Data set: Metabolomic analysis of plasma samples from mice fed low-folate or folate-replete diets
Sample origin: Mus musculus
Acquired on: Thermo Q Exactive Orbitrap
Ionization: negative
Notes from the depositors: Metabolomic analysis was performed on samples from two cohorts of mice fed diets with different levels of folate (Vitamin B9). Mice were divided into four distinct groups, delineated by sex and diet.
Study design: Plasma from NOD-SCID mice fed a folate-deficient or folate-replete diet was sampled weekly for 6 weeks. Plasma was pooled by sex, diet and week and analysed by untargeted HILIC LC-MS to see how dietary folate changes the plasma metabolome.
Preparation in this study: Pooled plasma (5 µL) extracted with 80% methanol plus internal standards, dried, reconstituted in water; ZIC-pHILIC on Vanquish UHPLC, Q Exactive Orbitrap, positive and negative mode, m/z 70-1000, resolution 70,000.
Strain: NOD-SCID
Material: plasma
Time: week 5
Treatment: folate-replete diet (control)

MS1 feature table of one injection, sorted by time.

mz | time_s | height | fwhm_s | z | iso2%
167.852 | 501 | 2.2e5 | 8 | - | -
163.025 | 501 | 1.5e5 | 11 | - | -
211.002 | 501 | 1.1e5 | 7 | - | -
171.848 | 501 | 9.9e4 | 7 | - | -
807.201 | 501 | 6.3e4 | 18 | - | -
166.965 | 501 | 5.2e4 | 9 | - | -
133.015 | 501 | 3.9e4 | 21 | - | -
739.683 | 501 | 3.9e4 | 14 | - | -
267.097 | 501 | 3.9e4 | 9 | - | -
807.565 | 501 | 3.8e4 | 14 | - | -
345.070 | 501 | 3.7e4 | 6 | - | -
328.926 | 501 | 3.7e4 | 60 | - | -
258.783 | 501 | 3.4e4 | 6 | - | -
160.850 | 501 | 2.9e4 | 5 | - | -
222.765 | 502 | 3.0e5 | 8 | - | -
224.763 | 502 | 2.5e5 | 8 | - | -
303.059 | 502 | 2.0e5 | 15 | - | -
177.041 | 502 | 1.7e5 | 25 | - | -
220.767 | 502 | 1.2e5 | 8 | - | -
103.004 | 502 | 9.2e4 | 11 | - | -
267.749 | 502 | 8.2e4 | 7 | - | -
269.747 | 502 | 6.9e4 | 6 | - | -
394.960 | 502 | 5.8e4 | 12 | - | -
226.762 | 502 | 5.8e4 | 6 | - | -
351.658 | 502 | 4.4e4 | 7 | - | -
265.751 | 502 | 4.0e4 | 7 | - | -
284.984 | 502 | 3.8e4 | 9 | - | -
207.051 | 502 | 2.9e4 | 15 | - | -
254.934 | 502 | 2.7e4 | 6 | - | -
316.982 | 503 | 2.3e5 | 13 | 1 | -
248.946 | 503 | 1.1e5 | 12 | - | -
238.008 | 503 | 1.0e5 | 18 | - | -
306.708 | 503 | 8.0e4 | 11 | - | -
308.708 | 503 | 7.6e4 | 12 | - | -
352.657 | 503 | 7.1e4 | 8 | - | -
350.657 | 503 | 6.7e4 | 8 | - | -
888.122 | 503 | 6.2e4 | 15 | - | -
315.986 | 503 | 5.5e4 | 14 | - | -
347.048 | 503 | 5.5e4 | 8 | - | -
280.237 | 503 | 5.4e4 | 138 | - | -
354.656 | 503 | 5.4e4 | 7 | - | -
413.073 | 503 | 5.0e4 | 8 | - | -
305.710 | 503 | 4.9e4 | 8 | - | -
304.709 | 503 | 4.4e4 | 11 | - | -
325.041 | 503 | 4.3e4 | 9 | - | -
347.086 | 503 | 3.0e4 | 6 | - | -
166.062 | 503 | 2.8e4 | 43 | - | -
166.045 | 503 | 2.7e4 | 9 | - | -
333.070 | 503 | 2.7e4 | 7 | - | -
438.948 | 503 | 2.7e4 | 6 | - | -
223.799 | 505 | 2.0e5 | 7 | - | -
221.801 | 505 | 1.6e5 | 7 | - | -
334.993 | 505 | 1.5e5 | 12 | - | -
97.005 | 505 | 1.5e5 | 11 | - | -
225.797 | 505 | 1.2e5 | 8 | - | -
127.898 | 505 | 1.2e5 | 9 | - | -
246.948 | 505 | 1.1e5 | 12 | - | -
179.019 | 505 | 8.4e4 | 8 | - | -
142.918 | 505 | 7.0e4 | 11 | - | -
888.022 | 505 | 6.2e4 | 12 | - | -
333.996 | 505 | 4.5e4 | 14 | - | -
307.708 | 505 | 4.1e4 | 11 | - | -
96.009 | 505 | 3.8e4 | 161 | - | -
368.064 | 505 | 3.6e4 | 7 | - | -
125.900 | 506 | 2.7e5 | 12 | - | -
181.072 | 506 | 2.4e5 | 12 | - | -
218.779 | 506 | 1.9e5 | 8 | - | -
323.080 | 506 | 1.8e5 | 11 | - | -
260.731 | 506 | 1.6e5 | 7 | - | -
258.733 | 506 | 1.2e5 | 7 | - | -
257.734 | 506 | 1.1e5 | 4 | - | -
368.126 | 506 | 1.1e5 | 9 | - | -
325.096 | 506 | 9.9e4 | 8 | - | -
262.729 | 506 | 9.6e4 | 6 | - | -
259.732 | 506 | 8.6e4 | 5 | - | -
346.081 | 506 | 7.1e4 | 9 | - | -
140.920 | 506 | 7.0e4 | 11 | - | -
807.474 | 506 | 6.6e4 | 11 | - | -
182.811 | 506 | 6.4e4 | 11 | - | -
332.126 | 506 | 6.3e4 | 12 | - | -
337.064 | 506 | 5.7e4 | 5 | - | -
256.736 | 506 | 4.9e4 | 6 | - | -
157.012 | 506 | 4.4e4 | 6 | - | -
315.057 | 506 | 4.3e4 | 7 | - | -
262.996 | 506 | 4.1e4 | 8 | - | -
262.757 | 506 | 4.1e4 | 9 | - | -
219.012 | 506 | 3.7e4 | 7 | - | -
213.785 | 507 | 3.1e5 | 7 | - | -
279.054 | 507 | 2.1e5 | 8 | - | -
215.782 | 507 | 2.1e5 | 7 | - | -
212.786 | 507 | 2.0e5 | 8 | - | -
211.787 | 507 | 1.5e5 | 7 | - | -
257.820 | 507 | 1.2e5 | 5 | - | -
255.823 | 507 | 9.9e4 | 5 | - | -
887.823 | 507 | 5.8e4 | 20 | - | -
887.722 | 507 | 5.7e4 | 14 | - | -
255.882 | 507 | 5.6e4 | 13 | - | -
217.780 | 507 | 5.6e4 | 6 | - | -
278.057 | 507 | 5.0e4 | 7 | - | -
740.017 | 507 | 4.5e4 | 8 | - | -
220.777 | 508 | 6.0e4 | 7 | - | -
236.963 | 508 | 5.0e4 | 11 | - | -
238.962 | 508 | 4.9e4 | 11 | - | -
216.993 | 508 | 4.7e4 | 5 | - | -
264.758 | 508 | 4.7e4 | 12 | - | -
426.089 | 508 | 4.4e4 | 8 | - | -
428.087 | 508 | 4.3e4 | 9 | - | -
305.055 | 508 | 3.8e4 | 7 | - | -
256.880 | 508 | 3.7e4 | 12 | - | -
260.999 | 508 | 3.7e4 | 8 | - | -
94.984 | 508 | 3.3e4 | 8 | - | -
332.860 | 509 | 3.1e5 | 13 | 1 | 12
330.862 | 509 | 2.8e5 | 13 | 1 | -
173.829 | 509 | 1.7e5 | 12 | - | -
344.147 | 509 | 1.6e5 | 12 | - | -
214.996 | 509 | 1.6e5 | 6 | - | -
192.989 | 509 | 9.3e4 | 7 | - | -
807.110 | 509 | 9.2e4 | 17 | - | -
260.759 | 509 | 4.4e4 | 9 | - | -
224.980 | 509 | 4.2e4 | 5 | - | -
312.852 | 509 | 3.7e4 | 7 | - | -
153.067 | 509 | 3.1e4 | 12 | - | -
887.921 | 510 | 8.9e4 | 11 | - | -
224.014 | 510 | 8.9e4 | 7 | - | -
229.072 | 510 | 6.3e4 | 111 | - | -
410.838 | 510 | 5.8e4 | 11 | - | -
253.884 | 510 | 4.9e4 | 14 | - | -
140.873 | 510 | 4.1e4 | 9 | - | -
314.850 | 510 | 4.1e4 | 9 | - | -
266.755 | 510 | 3.2e4 | 6 | - | -
288.993 | 510 | 2.7e4 | 6 | - | -
126.056 | 510 | 2.5e4 | 18 | - | -
239.116 | 512 | 1.7e5 | 11 | - | -
138.860 | 512 | 1.7e5 | 27 | - | -
228.088 | 512 | 1.7e5 | 8 | - | -
208.986 | 512 | 1.6e5 | 21 | - | -
136.878 | 512 | 1.4e5 | 12 | - | -
149.046 | 512 | 9.2e4 | 16 | - | -
112.988 | 512 | 8.0e4 | 20 | - | -
152.872 | 512 | 7.6e4 | 16 | - | -
219.046 | 512 | 6.6e4 | 13 | - | -
173.832 | 512 | 6.5e4 | 8 | - | -
246.099 | 512 | 5.6e4 | 7 | - | -
316.881 | 512 | 4.9e4 | 8 | - | -
273.110 | 512 | 4.2e4 | 12 | - | -
195.011 | 512 | 4.0e4 | 7 | - | -
290.007 | 512 | 3.4e4 | 12 | - | -
194.997 | 512 | 3.2e4 | 13 | - | -
182.825 | 512 | 3.1e4 | 6 | - | -
292.086 | 512 | 2.7e4 | 6 | - | -
217.049 | 513 | 2.0e5 | 12 | - | -
111.009 | 513 | 1.9e5 | 20 | - | -
138.876 | 513 | 1.5e5 | 12 | - | -
232.083 | 513 | 1.5e5 | 9 | - | -
193.014 | 513 | 1.2e5 | 11 | - | -
201.077 | 513 | 1.2e5 | 8 | - | -
301.105 | 513 | 8.1e4 | 14 | - | -
329.153 | 513 | 8.1e4 | 9 | - | -
285.046 | 513 | 6.9e4 | 11 | - | -
843.310 | 513 | 5.9e4 | 9 | - | -
269.901 | 513 | 5.5e4 | 9 | - | -
987.138 | 513 | 5.1e4 | 8 | - | -
376.867 | 513 | 4.9e4 | 6 | - | -
228.010 | 513 | 4.5e4 | 18 | - | -
217.072 | 513 | 4.4e4 | 91 | - | -
363.024 | 513 | 2.7e4 | 14 | - | -
268.902 | 514 | 2.9e5 | 11 | - | -
650.142 | 514 | 2.2e5 | 13 | 1 | 38
260.981 | 514 | 2.1e5 | 28 | - | -
114.031 | 514 | 1.5e5 | 14 | - | -
203.093 | 514 | 1.3e5 | 8 | - | -
226.013 | 514 | 1.2e5 | 12 | - | -
807.019 | 514 | 9.5e4 | 11 | - | -
294.180 | 514 | 9.3e4 | 12 | - | -
417.181 | 514 | 8.6e4 | 12 | - | -
338.053 | 514 | 6.9e4 | 12 | - | -
221.155 | 514 | 6.2e4 | 14 | - | -
210.983 | 514 | 5.5e4 | 13 | - | -
247.041 | 514 | 4.9e4 | 12 | - | -
346.880 | 514 | 4.7e4 | 11 | - | -
807.292 | 514 | 4.4e4 | 19 | - | -
154.869 | 514 | 4.2e4 | 15 | - | -
328.169 | 514 | 3.5e4 | 7 | - | -
135.895 | 514 | 3.5e4 | 8 | - | -
280.096 | 514 | 3.4e4 | 8 | - | -
242.962 | 514 | 2.7e4 | 85 | - | -
233.925 | 515 | 2.8e5 | 9 | 1 | -
257.925 | 515 | 2.2e5 | 8 | - | -
234.922 | 515 | 2.0e5 | 11 | - | -
258.983 | 515 | 1.8e5 | 28 | - | -
364.890 | 515 | 1.7e5 | 11 | 1 | 52
212.929 | 515 | 1.4e5 | 9 | - | -
262.094 | 515 | 1.2e5 | 11 | - | -
270.899 | 515 | 1.2e5 | 11 | - | -
304.017 | 515 | 1.1e5 | 16 | - | -
270.798 | 515 | 1.1e5 | 14 | - | -
361.976 | 515 | 1.0e5 | 12 | - | -
420.647 | 515 | 9.2e4 | 11 | 2 | -
260.918 | 515 | 8.6e4 | 8 | - | -
277.932 | 515 | 8.4e4 | 9 | - | -
